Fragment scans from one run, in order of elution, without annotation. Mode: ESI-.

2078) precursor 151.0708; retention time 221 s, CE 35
strong (>30%): 88.0665 106.0770 86.0509
medium (5-30%): 151.0703 44.9978 41.9982
weak (<5%): 105.0688 66.9579 84.9247

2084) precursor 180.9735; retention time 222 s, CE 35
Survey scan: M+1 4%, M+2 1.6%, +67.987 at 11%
strong (>30%): 44.9977 92.9932
medium (5-30%): 92.9194 49.0035 136.9828 90.9038
weak (<5%): 68.9953 112.9851 136.9095 118.9658

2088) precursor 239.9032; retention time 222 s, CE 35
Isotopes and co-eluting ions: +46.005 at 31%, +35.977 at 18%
strong (>30%): 178.2957
medium (5-30%): 86.5160 50.7276 140.4008 45.5299 81.6040 53.9442 177.7103 188.6044 65.8648

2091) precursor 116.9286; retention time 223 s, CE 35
strong (>30%): 99.9252 116.9279
medium (5-30%): 73.0290
weak (<5%): 59.0135 71.0499

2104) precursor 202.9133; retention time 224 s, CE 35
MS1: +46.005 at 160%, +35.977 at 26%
strong (>30%): 75.0047 44.9978 104.9768 59.9077 65.9962

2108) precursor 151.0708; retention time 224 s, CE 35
strong (>30%): 88.0665 106.0769 86.0508
medium (5-30%): 151.0700 44.9978
weak (<5%): 49.0514 110.9977

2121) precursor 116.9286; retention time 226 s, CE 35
strong (>30%): 99.9252 116.9279
medium (5-30%): 73.0290
weak (<5%): 59.0134 71.0499

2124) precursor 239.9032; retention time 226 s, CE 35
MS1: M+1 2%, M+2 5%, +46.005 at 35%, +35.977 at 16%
strong (>30%): 149.6190 149.6286 149.6095 149.6378 149.6005
medium (5-30%): 178.2952 149.5839 149.6460 149.6547 149.5925

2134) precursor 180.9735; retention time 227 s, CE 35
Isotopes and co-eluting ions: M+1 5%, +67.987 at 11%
strong (>30%): 44.9977 92.9932 92.9195 49.0035
medium (5-30%): 136.9829 90.9039
weak (<5%): 112.9851 68.9954 136.9096 91.9863

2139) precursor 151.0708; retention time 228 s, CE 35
strong (>30%): 88.0665 106.0769 86.0508
medium (5-30%): 151.0700 44.9978
weak (<5%): 41.9982 45.0749 115.1360 143.1083 75.9418

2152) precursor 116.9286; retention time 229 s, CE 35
strong (>30%): 99.9252 116.9279
medium (5-30%): 73.0290
weak (<5%): 59.0134 71.0499

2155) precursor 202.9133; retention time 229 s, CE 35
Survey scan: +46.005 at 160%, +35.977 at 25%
strong (>30%): 75.0048 66.0637 46.9423 44.9978 54.0574 149.9820 107.8641 98.9774 133.8919 115.9199

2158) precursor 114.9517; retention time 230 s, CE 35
strong (>30%): 114.9510 97.9307
medium (5-30%): 68.9953 47.0020 44.9977 41.9982 100.9067
weak (<5%): 54.9585 63.9875 96.9400

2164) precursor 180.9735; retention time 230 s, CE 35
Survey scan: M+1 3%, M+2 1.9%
strong (>30%): 44.9977 92.9933
medium (5-30%): 92.9195 49.0035 136.9830 90.9038 112.9849
weak (<5%): 68.9954 136.9091 81.1038

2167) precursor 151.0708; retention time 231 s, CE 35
strong (>30%): 88.0665 106.0770 86.0509
medium (5-30%): 44.9978 151.0698
weak (<5%): 41.9981 42.0284

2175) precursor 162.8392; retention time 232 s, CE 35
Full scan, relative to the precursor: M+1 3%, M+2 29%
strong (>30%): 118.9179 44.9977 162.8385 118.9919 134.9130
medium (5-30%): 97.9870 114.8527 61.9607 74.9871

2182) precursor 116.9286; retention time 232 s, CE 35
strong (>30%): 99.9252 116.9279
medium (5-30%): 73.0290
weak (<5%): 59.0135 71.0498

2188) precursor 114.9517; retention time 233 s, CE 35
strong (>30%): 114.9510 97.9307
medium (5-30%): 68.9953 47.0020 44.9977 41.9981 71.0498
weak (<5%): 105.1068 104.9255 72.9233

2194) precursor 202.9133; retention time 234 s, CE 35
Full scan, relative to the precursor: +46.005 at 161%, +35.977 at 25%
strong (>30%): 153.8251 75.0049 103.1338 43.0331 167.8251 177.9958 83.9956 66.9569 102.8477

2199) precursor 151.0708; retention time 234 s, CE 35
strong (>30%): 88.0665 106.0769 86.0508
medium (5-30%): 44.9978
weak (<5%): 151.0704

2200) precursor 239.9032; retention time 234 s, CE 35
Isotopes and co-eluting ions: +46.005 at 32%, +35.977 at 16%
strong (>30%): 149.6174 149.6270 149.6081 149.6363 149.6449
medium (5-30%): 178.2961 149.5910 149.5997 149.6535 149.5826

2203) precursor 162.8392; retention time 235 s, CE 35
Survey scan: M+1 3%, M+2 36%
strong (>30%): 118.9919 162.8383 44.9977 118.9179 134.9134
medium (5-30%): 119.0498 145.8898 92.9953 132.9179

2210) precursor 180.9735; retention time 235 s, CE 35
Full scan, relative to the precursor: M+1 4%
strong (>30%): 44.9977 92.9932 92.9194
medium (5-30%): 49.0035 136.9829 90.9038
weak (<5%): 112.9855 68.9954 136.9095 46.9878

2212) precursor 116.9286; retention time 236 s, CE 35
strong (>30%): 99.9252 116.9279
medium (5-30%): 73.0290
weak (<5%): 71.0497 59.0134

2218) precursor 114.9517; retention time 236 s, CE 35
strong (>30%): 114.9509 97.9307
medium (5-30%): 68.9953 44.9977 47.0020 71.0499 41.9981 68.0584 56.9835
weak (<5%): 53.9286

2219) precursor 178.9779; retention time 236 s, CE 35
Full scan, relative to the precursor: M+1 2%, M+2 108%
strong (>30%): 44.9977 90.9976
medium (5-30%): 134.9872 47.0078 88.9875 60.9927
weak (<5%): 94.9927 84.9902 71.0135 81.0357

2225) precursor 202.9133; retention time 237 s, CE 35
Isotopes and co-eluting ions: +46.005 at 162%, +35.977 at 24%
strong (>30%): 149.6176 149.6273 149.6081 149.6364
medium (5-30%): 149.6004 149.6456 75.0048 149.5907 178.2997 149.6539

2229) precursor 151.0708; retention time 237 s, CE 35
strong (>30%): 88.0665 106.0770 86.0508
medium (5-30%): 151.0701 44.9978 41.9981
weak (<5%): 107.0498 97.8605 63.0029 145.1472

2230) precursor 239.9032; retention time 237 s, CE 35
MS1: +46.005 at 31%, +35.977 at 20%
strong (>30%): 149.6174 149.6271 149.6081 149.6362
medium (5-30%): 149.6442 178.2953 149.5908 149.5995 149.5826 149.6532

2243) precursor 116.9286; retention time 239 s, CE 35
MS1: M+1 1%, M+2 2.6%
strong (>30%): 99.9252 116.9279
medium (5-30%): 73.0290
weak (<5%): 59.0134 71.0498

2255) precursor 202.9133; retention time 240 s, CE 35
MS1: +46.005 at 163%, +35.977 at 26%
strong (>30%): 129.8354 45.0381 75.0046 47.0750 88.0713

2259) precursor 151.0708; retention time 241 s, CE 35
strong (>30%): 88.0665 106.0770 86.0508
medium (5-30%): 151.0701 44.9977
weak (<5%): 107.0499 122.9330 48.0022 41.9981 57.9949

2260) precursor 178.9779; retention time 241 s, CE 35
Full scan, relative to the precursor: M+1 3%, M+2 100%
strong (>30%): 44.9977 90.9976
medium (5-30%): 47.0078 134.9872 88.9875 60.9928
weak (<5%): 90.9242 100.1344 157.1087 45.9860

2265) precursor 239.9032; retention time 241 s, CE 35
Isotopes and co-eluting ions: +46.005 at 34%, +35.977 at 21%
strong (>30%): 167.9175 47.9550 52.0470 124.1228 82.0962 47.9503

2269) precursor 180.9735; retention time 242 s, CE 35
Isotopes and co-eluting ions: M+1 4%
strong (>30%): 44.9977 92.9932 49.0035
medium (5-30%): 92.9194 136.9828 90.9037
weak (<5%): 68.9954 112.9852 46.9879 136.9094

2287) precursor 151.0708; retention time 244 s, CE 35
strong (>30%): 88.0665 106.0770 86.0509
medium (5-30%): 44.9978 151.0702
weak (<5%): 76.0171 93.0339 144.1470 149.1461 112.9340

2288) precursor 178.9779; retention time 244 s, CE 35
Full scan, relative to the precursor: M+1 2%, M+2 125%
strong (>30%): 44.9977 90.9976
medium (5-30%): 134.9873 47.0078 60.9926 88.9875
weak (<5%): 90.9242 59.0134 92.9954 63.9207

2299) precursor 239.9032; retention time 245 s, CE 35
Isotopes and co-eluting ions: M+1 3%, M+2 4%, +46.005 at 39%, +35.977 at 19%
strong (>30%): 178.2972 64.8054 103.3319 119.7852 50.7284 79.9601 130.8205 87.8132 126.2481 65.2856

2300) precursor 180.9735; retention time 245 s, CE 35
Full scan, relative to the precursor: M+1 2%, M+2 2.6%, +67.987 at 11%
strong (>30%): 44.9977 92.9932 49.0035 92.9194
medium (5-30%): 136.9829 90.9037 68.9954
weak (<5%): 112.9852 46.9879 62.9059

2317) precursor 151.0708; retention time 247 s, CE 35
strong (>30%): 88.0664 106.0769 86.0508
medium (5-30%): 151.0700 44.9977 41.9981
weak (<5%): 58.9885 126.9723 135.9266

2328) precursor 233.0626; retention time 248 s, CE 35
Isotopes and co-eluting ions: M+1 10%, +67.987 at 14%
strong (>30%): 165.0743 148.0478 72.0086
medium (5-30%): 44.9977 99.9451 145.0444 88.9327 230.8171
weak (<5%): 102.9811 105.1278

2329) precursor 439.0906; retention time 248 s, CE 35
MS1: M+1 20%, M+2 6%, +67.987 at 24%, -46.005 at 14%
strong (>30%): 114.9510 245.0116 263.0220 393.0830 152.9539 142.9458 98.9561
medium (5-30%): 123.9512 273.0062 291.0178

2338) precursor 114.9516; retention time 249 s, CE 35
strong (>30%): 114.9510 97.9308 68.9953
medium (5-30%): 44.9977 47.0020 41.9982 71.0498 71.9572 50.0793

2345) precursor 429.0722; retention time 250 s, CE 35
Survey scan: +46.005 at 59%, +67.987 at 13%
strong (>30%): 221.0089 220.0034 266.0063 127.9434 126.9356 134.9140 165.0742 82.9459
medium (5-30%): 72.0087 222.0171

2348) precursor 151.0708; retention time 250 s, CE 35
strong (>30%): 88.0665 106.0770 86.0509
medium (5-30%): 151.0699 44.9977
weak (<5%): 41.9981 74.9155 75.0089 135.8706 126.8669

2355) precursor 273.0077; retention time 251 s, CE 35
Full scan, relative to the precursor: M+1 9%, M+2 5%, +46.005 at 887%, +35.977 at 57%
strong (>30%): 114.9512 154.1605 68.0423 46.9603 51.0682 104.0035

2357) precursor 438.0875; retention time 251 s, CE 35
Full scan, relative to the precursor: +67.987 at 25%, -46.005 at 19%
strong (>30%): 114.9510 263.0221 245.0117 152.9539 262.0189 392.0801 142.9458
medium (5-30%): 244.0085 123.9513 98.9561

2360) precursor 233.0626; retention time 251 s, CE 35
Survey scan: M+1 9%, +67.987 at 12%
strong (>30%): 165.0742 148.0478 72.0087
medium (5-30%): 44.9977 99.9453 71.0754 104.0583 92.0585

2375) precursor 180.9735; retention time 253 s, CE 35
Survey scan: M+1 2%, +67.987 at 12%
strong (>30%): 44.9977 92.9933 49.0035
medium (5-30%): 136.9829 92.9194 90.9038
weak (<5%): 112.9851 68.9954

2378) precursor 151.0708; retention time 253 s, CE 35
strong (>30%): 88.0665 106.0770 86.0508
medium (5-30%): 151.0699 44.9978
weak (<5%): 41.9981 51.0655 84.0420

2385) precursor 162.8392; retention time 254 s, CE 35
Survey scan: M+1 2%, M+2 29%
strong (>30%): 118.9919 44.9977 162.8382 118.9178 145.8900
medium (5-30%): 134.9134 59.0134 92.9954 53.0215

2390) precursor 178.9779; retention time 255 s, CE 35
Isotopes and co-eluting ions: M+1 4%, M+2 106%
strong (>30%): 44.9977 90.9976
medium (5-30%): 134.9872 47.0078 88.9875 94.9927
weak (<5%): 60.9927 47.0092 90.9243 92.9953

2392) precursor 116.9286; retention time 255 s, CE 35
strong (>30%): 99.9252 116.9279
medium (5-30%): 73.0290 59.0134
weak (<5%): 71.0499

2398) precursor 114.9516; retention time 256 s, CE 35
strong (>30%): 114.9511 97.9308
medium (5-30%): 68.9953 47.0020 44.9978 59.9633 50.9802 56.9403 68.9031

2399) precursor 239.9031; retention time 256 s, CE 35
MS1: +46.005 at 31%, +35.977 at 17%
strong (>30%): 178.2925 178.3001 216.4194 50.7282 128.0816 47.3176 51.6779 217.6180 77.1976 76.8396

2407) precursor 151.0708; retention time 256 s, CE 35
strong (>30%): 88.0664 106.0769 86.0508
medium (5-30%): 151.0701 41.9981 44.9978
weak (<5%): 118.1144 85.9091

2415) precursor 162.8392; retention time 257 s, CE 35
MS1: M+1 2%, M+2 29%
strong (>30%): 118.9919 44.9977 162.8384 134.9131 118.9178 145.8898
medium (5-30%): 118.8464

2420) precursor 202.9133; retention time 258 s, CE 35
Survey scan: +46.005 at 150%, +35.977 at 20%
strong (>30%): 44.9978 75.0047 122.8598 191.9702 116.9477

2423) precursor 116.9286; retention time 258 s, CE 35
strong (>30%): 99.9252 116.9279
medium (5-30%): 73.0290
weak (<5%): 59.0134 71.0501

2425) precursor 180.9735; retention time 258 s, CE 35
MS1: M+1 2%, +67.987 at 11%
strong (>30%): 44.9977 92.9932 49.0035 92.9194
medium (5-30%): 136.9828 90.9037 68.9953 112.9850
weak (<5%): 136.9092 64.9779

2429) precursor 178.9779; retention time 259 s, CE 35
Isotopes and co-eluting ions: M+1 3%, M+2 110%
strong (>30%): 44.9977 90.9976
medium (5-30%): 134.9873 47.0079 88.9875 60.9928
weak (<5%): 92.9955 59.0134 47.0543 59.0643

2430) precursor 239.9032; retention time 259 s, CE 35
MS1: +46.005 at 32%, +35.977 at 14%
strong (>30%): 149.6194 149.6100 149.6289 149.6380
medium (5-30%): 178.2985 149.5599 71.5404 139.5868 95.9620 44.9762

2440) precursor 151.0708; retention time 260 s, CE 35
strong (>30%): 88.0665 106.0770 86.0508
medium (5-30%): 151.0702 44.9978 41.9981
weak (<5%): 74.0422 96.9418 69.9505 60.9112

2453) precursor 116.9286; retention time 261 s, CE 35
strong (>30%): 99.9252 116.9279
medium (5-30%): 73.0290
weak (<5%): 59.0134 71.0498 41.0029

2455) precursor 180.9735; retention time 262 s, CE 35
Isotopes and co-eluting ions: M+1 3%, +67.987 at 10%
strong (>30%): 44.9977 92.9932 92.9194
medium (5-30%): 49.0035 136.9828 90.9038 68.9953 112.9849
weak (<5%): 136.9090 71.8817

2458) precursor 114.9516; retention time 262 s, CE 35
strong (>30%): 114.9510 68.9953
medium (5-30%): 97.9308 47.0020 44.9977 41.9982 59.0136
weak (<5%): 45.9517 53.0381 56.0471

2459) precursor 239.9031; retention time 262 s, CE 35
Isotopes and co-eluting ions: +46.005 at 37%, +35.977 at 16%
strong (>30%): 178.2985 178.2902
medium (5-30%): 78.2716 76.7373 49.2740 189.7902 100.3526 58.8715 87.9113 54.2678

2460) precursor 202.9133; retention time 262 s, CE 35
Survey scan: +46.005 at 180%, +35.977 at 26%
strong (>30%): 75.0048 44.9978 53.8951 162.9598 77.9180

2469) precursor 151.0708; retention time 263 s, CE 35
strong (>30%): 88.0665 106.0770 86.0509
medium (5-30%): 151.0701 44.9978
weak (<5%): 88.9875 91.9872

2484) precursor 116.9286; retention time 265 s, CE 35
strong (>30%): 99.9252 116.9279
medium (5-30%): 73.0290
weak (<5%): 59.0134 71.0499

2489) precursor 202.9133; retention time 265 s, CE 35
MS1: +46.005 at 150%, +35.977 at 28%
strong (>30%): 75.0049 122.0808 86.9536

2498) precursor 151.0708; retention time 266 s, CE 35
strong (>30%): 88.0665 106.0770 86.0508
medium (5-30%): 151.0702 44.9978
weak (<5%): 123.0441 54.0239 41.9982 45.0092

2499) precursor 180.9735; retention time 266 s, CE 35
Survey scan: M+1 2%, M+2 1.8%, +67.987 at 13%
strong (>30%): 44.9977 92.9933 92.9195
medium (5-30%): 49.0035 136.9829 90.9038
weak (<5%): 68.9954 112.9854 101.8874

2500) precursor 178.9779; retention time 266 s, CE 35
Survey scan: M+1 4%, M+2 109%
strong (>30%): 44.9977 90.9976
medium (5-30%): 134.9872 47.0078 88.9875 60.9926
weak (<5%): 94.9927 59.0135 90.9243 92.9954

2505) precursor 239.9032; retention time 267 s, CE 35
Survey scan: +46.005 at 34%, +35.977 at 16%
strong (>30%): 149.6194 149.6289 149.6099 149.6009 149.6385
medium (5-30%): 178.2974 149.5923 149.5840 149.6466 149.6546

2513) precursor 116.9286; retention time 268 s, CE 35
strong (>30%): 99.9252 116.9279
medium (5-30%): 73.0290
weak (<5%): 59.0134 71.0499

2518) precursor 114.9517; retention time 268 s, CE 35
strong (>30%): 114.9510
medium (5-30%): 97.9308 68.9953 47.0020 44.9978 41.9981 71.0499
weak (<5%): 58.9194 91.9548 101.8567

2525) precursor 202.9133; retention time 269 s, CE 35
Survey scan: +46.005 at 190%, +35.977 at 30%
strong (>30%): 149.6183 149.6281 149.6089 149.6374
medium (5-30%): 178.2968 149.6003 149.6458 149.5827 149.6542 149.5742

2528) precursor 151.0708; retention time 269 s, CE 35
strong (>30%): 88.0665 106.0770 86.0508
medium (5-30%): 151.0701
weak (<5%): 57.9499 144.1234 137.8282 44.9978

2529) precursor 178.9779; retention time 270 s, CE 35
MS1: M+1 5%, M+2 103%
strong (>30%): 44.9977 90.9976
medium (5-30%): 47.0079 134.9872 88.9874 60.9927
weak (<5%): 94.9927 84.9904 92.9954 40.9970

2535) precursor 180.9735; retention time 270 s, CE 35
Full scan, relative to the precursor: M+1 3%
strong (>30%): 44.9977 92.9932 92.9195
medium (5-30%): 49.0035 136.9829 90.9038
weak (<5%): 68.9954 136.9091 112.9851 46.9880

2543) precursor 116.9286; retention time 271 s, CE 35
strong (>30%): 99.9252 116.9279
medium (5-30%): 73.0290
weak (<5%): 59.0134 71.0498

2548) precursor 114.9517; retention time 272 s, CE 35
strong (>30%): 114.9510 97.9308
medium (5-30%): 68.9953 44.9977 47.0020 41.9981 59.0135
weak (<5%): 47.0040 53.9624

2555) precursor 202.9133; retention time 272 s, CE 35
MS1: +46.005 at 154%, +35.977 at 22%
strong (>30%): 149.6206 149.6110 149.6301 149.6022 149.6392
medium (5-30%): 149.5850 149.6481 178.3003 178.2930 149.5935

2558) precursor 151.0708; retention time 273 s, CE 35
strong (>30%): 88.0665 106.0769 86.0508
medium (5-30%): 151.0701 44.9977
weak (<5%): 46.9208 88.9878 83.0938 46.9917

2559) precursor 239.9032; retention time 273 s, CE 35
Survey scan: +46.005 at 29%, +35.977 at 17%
strong (>30%): 167.9178 73.0429 151.0865 89.0797 102.8929 85.9168

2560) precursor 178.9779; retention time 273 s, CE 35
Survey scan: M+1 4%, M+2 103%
strong (>30%): 44.9977 90.9976
medium (5-30%): 134.9872 47.0078 88.9875 60.9928
weak (<5%): 59.0134 90.9243 84.9904 94.9924

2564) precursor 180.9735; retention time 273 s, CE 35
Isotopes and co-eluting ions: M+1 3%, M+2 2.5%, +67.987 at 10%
strong (>30%): 44.9977 92.9932
medium (5-30%): 49.0035 92.9194 136.9829 90.9038
weak (<5%): 68.9954 112.9853 136.9091 56.0093

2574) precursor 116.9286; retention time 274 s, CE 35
strong (>30%): 99.9252 116.9279
medium (5-30%): 73.0290
weak (<5%): 59.0134 71.0499 99.0164

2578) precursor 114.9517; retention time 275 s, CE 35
strong (>30%): 114.9510
medium (5-30%): 97.9308 68.9953 44.9977 47.0020 41.9982 41.0028
weak (<5%): 42.9395

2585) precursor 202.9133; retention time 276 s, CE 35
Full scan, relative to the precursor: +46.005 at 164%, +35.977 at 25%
strong (>30%): 75.0047 44.9978 139.1450 87.0020 56.0882

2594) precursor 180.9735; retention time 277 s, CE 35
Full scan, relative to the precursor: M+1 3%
strong (>30%): 44.9977 92.9932
medium (5-30%): 92.9194 49.0035 136.9829 90.9038 112.9849
weak (<5%): 68.9953 118.9410

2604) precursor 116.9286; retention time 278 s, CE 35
strong (>30%): 99.9252 116.9279
medium (5-30%): 73.0290
weak (<5%): 59.0134 71.0499 41.9982

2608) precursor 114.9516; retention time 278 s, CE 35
strong (>30%): 114.9510 97.9307
medium (5-30%): 68.9953 44.9977 47.0020
weak (<5%): 98.9328 110.0206 67.9407

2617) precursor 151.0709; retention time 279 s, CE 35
strong (>30%): 88.0664 106.0769 86.0508
medium (5-30%): 151.0700 44.9978 41.9981
weak (<5%): 76.0529 80.0178 118.9917 60.9958

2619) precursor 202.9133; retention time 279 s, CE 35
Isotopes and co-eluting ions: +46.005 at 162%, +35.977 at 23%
strong (>30%): 44.9978 169.9281 192.9897 84.8741 75.0049

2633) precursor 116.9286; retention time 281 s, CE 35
strong (>30%): 99.9252 116.9279
medium (5-30%): 73.0290
weak (<5%): 59.0133 71.0499 59.0149

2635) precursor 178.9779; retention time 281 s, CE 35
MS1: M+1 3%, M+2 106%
strong (>30%): 44.9977 90.9976
medium (5-30%): 134.9872 47.0078 88.9875 60.9927
weak (<5%): 84.9903 59.0135 94.9927 92.9953

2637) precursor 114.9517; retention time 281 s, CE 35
strong (>30%): 114.9509 97.9307
medium (5-30%): 68.9953 47.0020 44.9977

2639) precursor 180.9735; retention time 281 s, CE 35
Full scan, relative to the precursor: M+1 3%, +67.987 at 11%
strong (>30%): 44.9977 92.9932 92.9194
medium (5-30%): 49.0035 136.9829 90.9038 112.9850
weak (<5%): 136.9091 68.9955 147.9204

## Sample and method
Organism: Homo sapiens
Acquired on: Thermo Orbitrap Fusion Lumos Tribrid
Study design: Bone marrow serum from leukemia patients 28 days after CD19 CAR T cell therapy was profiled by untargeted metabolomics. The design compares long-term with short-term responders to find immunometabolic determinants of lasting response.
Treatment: CD19 CAR T cell therapy
Method: reversed-phase negative
Material: bone marrow serum
Time: day 28 after CAR T infusion
Clinical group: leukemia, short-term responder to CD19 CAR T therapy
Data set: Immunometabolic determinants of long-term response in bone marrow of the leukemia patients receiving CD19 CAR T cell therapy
